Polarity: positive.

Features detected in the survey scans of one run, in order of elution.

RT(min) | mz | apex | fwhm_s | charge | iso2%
16.39 | 401.287 | 4.2e1 | 10 | - | -
16.39 | 610.614 | 3.7e1 | 4 | - | -
16.39 | 676.676 | 2.7e1 | 3 | - | -
16.39 | 700.638 | 2.5e1 | 3 | - | -
16.39 | 217.108 | 2.4e1 | 8 | - | -
16.39 | 528.540 | 2.0e1 | 6 | - | -
16.39 | 705.536 | 2.0e1 | 3 | - | -
16.39 | 436.381 | 1.4e1 | 4 | - | -
16.40 | 632.608 | 5.9e1 | 7 | - | -
16.40 | 143.960 | 4.9e1 | 8 | - | -
16.40 | 568.579 | 4.9e1 | 4 | - | -
16.40 | 635.635 | 3.1e1 | 6 | - | -
16.40 | 560.518 | 3.0e1 | 2 | - | -
16.40 | 533.475 | 1.5e1 | 3 | - | -
16.41 | 576.538 | 4.9e1 | 7 | - | -
16.41 | 581.577 | 3.4e1 | 4 | - | -
16.41 | 652.671 | 3.2e1 | 12 | - | -
16.41 | 140.992 | 2.6e1 | 3 | - | -
16.41 | 494.462 | 2.3e1 | 6 | - | -
16.41 | 453.793 | 2.2e1 | 5 | - | -
16.41 | 604.581 | 6.4e1 | 6 | 1 | -
16.41 | 636.637 | 4.7e1 | 13 | - | -
16.41 | 524.519 | 3.8e1 | 11 | - | -
16.41 | 646.626 | 3.8e1 | 4 | - | -
16.41 | 837.587 | 3.7e1 | 5 | - | -
16.41 | 385.286 | 3.5e1 | 3 | - | -
16.41 | 702.692 | 1.8e1 | 5 | - | -
16.41 | 481.446 | 1.7e1 | 6 | - | -
16.41 | 273.163 | 1.5e1 | 5 | - | -
16.41 | 504.449 | 1.4e1 | 6 | - | -
16.42 | 336.325 | 3.2e1 | 4 | - | -
16.42 | 520.476 | 3.2e1 | 4 | - | -
16.42 | 670.629 | 2.7e1 | 7 | - | -
16.42 | 674.638 | 2.5e1 | 5 | - | -
16.42 | 639.653 | 2.4e1 | 4 | - | -
16.42 | 645.592 | 1.8e1 | 6 | - | -
16.43 | 186.980 | 1.9e1 | 9 | - | -
16.44 | 793.561 | 3.8e1 | 5 | - | -
16.44 | 635.622 | 2.7e1 | 5 | - | -
16.45 | 548.516 | 4.1e1 | 5 | - | -
16.45 | 602.551 | 3.7e1 | 4 | - | -
16.45 | 607.590 | 3.1e1 | 4 | - | -
16.45 | 539.532 | 3.0e1 | 6 | - | -
16.45 | 678.681 | 2.7e1 | 7 | - | -
16.45 | 789.593 | 1.9e1 | 5 | - | -
16.45 | 598.507 | 1.7e1 | 5 | - | -
16.45 | 575.535 | 1.5e1 | 4 | - | -
16.46 | 146.979 | 5.2e1 | 8 | - | -
16.46 | 633.598 | 3.8e1 | 4 | - | -
16.46 | 540.532 | 3.6e1 | 5 | - | -
16.46 | 658.616 | 3.2e1 | 5 | - | -
16.46 | 140.994 | 3.0e1 | 6 | - | -
16.46 | 692.692 | 2.3e1 | 5 | - | -
16.46 | 601.513 | 2.2e1 | 3 | - | -
16.46 | 622.629 | 5.8e1 | 6 | - | -
16.46 | 634.619 | 5.1e1 | 9 | - | -
16.46 | 139.989 | 4.5e1 | 5 | - | -
16.46 | 182.969 | 3.9e1 | 4 | - | -
16.46 | 558.497 | 2.2e1 | 6 | - | -
16.46 | 587.508 | 1.5e1 | 5 | - | -
16.47 | 620.600 | 5.6e1 | 5 | - | -
16.47 | 510.494 | 3.6e1 | 14 | - | -
16.47 | 749.541 | 3.5e1 | 4 | - | -
16.47 | 534.502 | 3.3e1 | 5 | - | -
16.47 | 371.271 | 3.2e1 | 3 | - | -
16.47 | 512.512 | 3.1e1 | 5 | - | -
16.47 | 675.655 | 1.7e1 | 5 | - | -
16.47 | 668.588 | 1.4e1 | 5 | - | -
16.48 | 608.609 | 6.5e1 | 20 | - | -
16.48 | 749.527 | 4.0e1 | 4 | - | -
16.48 | 313.235 | 3.6e1 | 7 | - | -
16.48 | 143.957 | 3.3e1 | 7 | - | -
16.48 | 589.543 | 2.1e1 | 6 | - | -
16.48 | 535.504 | 1.9e1 | 8 | - | -
16.48 | 509.472 | 1.7e1 | 6 | - | -
16.49 | 550.528 | 5.8e1 | 17 | - | -
16.49 | 648.631 | 4.5e1 | 8 | - | -
16.49 | 538.525 | 4.3e1 | 4 | - | -
16.49 | 664.667 | 3.5e1 | 7 | - | -
16.49 | 647.635 | 2.3e1 | 7 | - | -
16.49 | 573.508 | 2.1e1 | 7 | - | -
16.49 | 424.369 | 1.7e1 | 5 | - | -
16.49 | 502.438 | 1.4e1 | 4 | - | -
16.50 | 567.559 | 3.0e1 | 10 | - | -
16.50 | 520.482 | 2.8e1 | 7 | - | -
16.50 | 656.597 | 2.7e1 | 6 | - | -
16.50 | 631.607 | 2.0e1 | 3 | - | -
16.50 | 684.655 | 1.7e1 | 4 | - | -
16.50 | 665.683 | 1.6e1 | 3 | - | -
16.50 | 639.644 | 1.4e1 | 4 | - | -
16.50 | 612.651 | 1.4e1 | 5 | - | -
16.51 | 662.644 | 3.4e1 | 10 | - | -
16.51 | 553.546 | 3.0e1 | 6 | - | -
16.51 | 674.658 | 2.8e1 | 6 | - | -
16.51 | 429.311 | 2.6e1 | 4 | - | -
16.51 | 526.543 | 2.5e1 | 8 | - | -
16.51 | 580.577 | 6.7e1 | 30 | 1 | -
16.51 | 604.575 | 6.1e1 | 10 | - | -
16.51 | 445.304 | 2.9e1 | 6 | - | -
16.51 | 532.477 | 2.1e1 | 6 | - | -
16.52 | 632.610 | 5.0e1 | 6 | - | -
16.52 | 616.563 | 4.9e1 | 5 | - | -
16.52 | 624.633 | 4.2e1 | 8 | - | -
16.52 | 385.292 | 3.4e1 | 11 | - | -
16.52 | 628.581 | 2.9e1 | 3 | - | -
16.52 | 605.566 | 2.8e1 | 4 | - | -
16.52 | 929.202 | 2.0e1 | 3 | - | -
16.53 | 536.507 | 3.5e1 | 11 | - | -
16.53 | 102.127 | 2.7e1 | 17 | - | -
16.53 | 619.601 | 2.6e1 | 9 | - | -
16.53 | 489.334 | 2.5e1 | 5 | - | -
16.53 | 597.630 | 2.2e1 | 4 | - | -
16.53 | 473.351 | 1.8e1 | 6 | - | -
16.54 | 622.616 | 5.1e1 | 8 | - | -
16.54 | 661.484 | 4.2e1 | 3 | - | -
16.54 | 630.592 | 4.0e1 | 16 | - | -
16.54 | 666.686 | 2.9e1 | 10 | - | -
16.54 | 617.150 | 2.9e1 | 4 | - | -
16.54 | 371.273 | 2.2e1 | 6 | - | -
16.55 | 596.599 | 4.4e1 | 10 | - | -
16.55 | 445.315 | 2.8e1 | 14 | - | -
16.55 | 551.545 | 2.2e1 | 5 | - | -
16.55 | 452.388 | 1.7e1 | 5 | - | -
16.56 | 538.534 | 5.0e1 | 5 | - | -
16.56 | 540.544 | 3.8e1 | 6 | - | -
16.56 | 607.606 | 3.7e1 | 4 | - | -
16.56 | 581.575 | 3.3e1 | 6 | - | -
16.56 | 649.640 | 3.0e1 | 13 | - | -
16.56 | 633.120 | 2.6e1 | 3 | - | -
16.56 | 686.656 | 2.6e1 | 6 | - | -
16.56 | 579.563 | 2.5e1 | 3 | - | -
16.56 | 102.084 | 1.6e1 | 3 | - | -
16.57 | 588.537 | 3.2e1 | 7 | - | -
16.57 | 688.660 | 2.4e1 | 3 | - | -
16.57 | 569.579 | 2.3e1 | 6 | - | -
16.57 | 655.198 | 2.1e1 | 5 | - | -
16.57 | 616.145 | 5.8e1 | 9 | - | -
16.57 | 646.628 | 4.2e1 | 5 | - | -
16.57 | 593.579 | 3.2e1 | 7 | - | -
16.57 | 429.318 | 2.6e1 | 7 | - | -
16.57 | 716.706 | 1.8e1 | 8 | - | -
16.58 | 576.545 | 5.0e1 | 11 | - | -
16.58 | 562.525 | 4.1e1 | 5 | - | -
16.58 | 617.134 | 3.8e1 | 6 | - | -
16.58 | 609.615 | 3.3e1 | 7 | - | -
16.58 | 650.637 | 3.2e1 | 8 | - | -
16.58 | 565.538 | 3.1e1 | 6 | - | -
16.58 | 632.116 | 2.9e1 | 3 | - | -
16.58 | 560.507 | 2.7e1 | 7 | - | -
16.58 | 498.509 | 2.4e1 | 5 | - | -
16.58 | 539.536 | 2.1e1 | 9 | - | -
16.58 | 368.387 | 1.3e1 | 3 | - | -
16.59 | 580.569 | 6.7e1 | 5 | - | -
16.59 | 606.591 | 5.5e1 | 6 | - | -
16.59 | 641.208 | 3.9e1 | 3 | - | -
16.59 | 583.600 | 3.1e1 | 9 | - | -
16.59 | 624.642 | 3.0e1 | 8 | - | -
16.59 | 656.217 | 1.6e1 | 8 | - | -
16.60 | 487.372 | 2.5e1 | 4 | - | -
16.60 | 652.660 | 2.3e1 | 6 | - | -
16.60 | 672.638 | 2.2e1 | 5 | - | -
16.61 | 631.108 | 5.4e1 | 8 | - | -
16.62 | 636.642 | 4.3e1 | 7 | - | -
16.62 | 638.644 | 3.5e1 | 6 | - | -
16.62 | 522.498 | 3.2e1 | 3 | - | -
16.62 | 591.549 | 3.0e1 | 4 | - | -
16.62 | 102.091 | 2.4e1 | 4 | - | -
16.62 | 506.452 | 2.1e1 | 5 | - | -
16.62 | 553.541 | 2.1e1 | 5 | - | -
16.62 | 561.504 | 2.1e1 | 4 | - | -
16.62 | 702.681 | 1.8e1 | 4 | - | -
16.62 | 619.434 | 1.5e1 | 4 | - | -
16.62 | 618.595 | 5.4e1 | 11 | - | -
16.62 | 568.569 | 5.3e1 | 5 | - | -
16.62 | 401.292 | 3.9e1 | 5 | - | -
16.62 | 588.545 | 2.8e1 | 4 | - | -
16.62 | 184.983 | 2.5e1 | 9 | - | -
16.62 | 577.550 | 2.3e1 | 3 | - | -
16.62 | 631.585 | 1.7e1 | 5 | - | -
16.62 | 645.593 | 1.7e1 | 5 | - | -
16.63 | 357.263 | 4.6e1 | 14 | - | -
16.63 | 540.537 | 4.1e1 | 4 | - | -
16.63 | 529.416 | 3.5e1 | 5 | - | -
16.63 | 530.428 | 2.0e1 | 3 | - | -
16.63 | 105.953 | 1.3e1 | 3 | - | -
16.64 | 182.189 | 4.8e1 | 20 | - | -
16.65 | 510.501 | 3.2e1 | 8 | - | -
16.65 | 143.960 | 2.9e1 | 7 | - | -
16.65 | 597.619 | 1.9e1 | 3 | - | -
16.65 | 533.485 | 1.4e1 | 4 | - | -
16.65 | 677.504 | 1.3e1 | 7 | - | -
16.66 | 564.548 | 5.6e1 | 14 | - | -
16.66 | 146.981 | 4.6e1 | 38 | - | -
16.66 | 562.534 | 3.9e1 | 4 | - | -
16.66 | 170.098 | 1.6e1 | 5 | - | -
16.66 | 355.286 | 1.4e1 | 4 | - | -
16.66 | 450.416 | 1.3e1 | 4 | - | -
16.67 | 261.141 | 3.6e1 | 3 | - | -
16.67 | 662.655 | 3.4e1 | 3 | - | -
16.67 | 621.442 | 1.4e1 | 5 | - | -
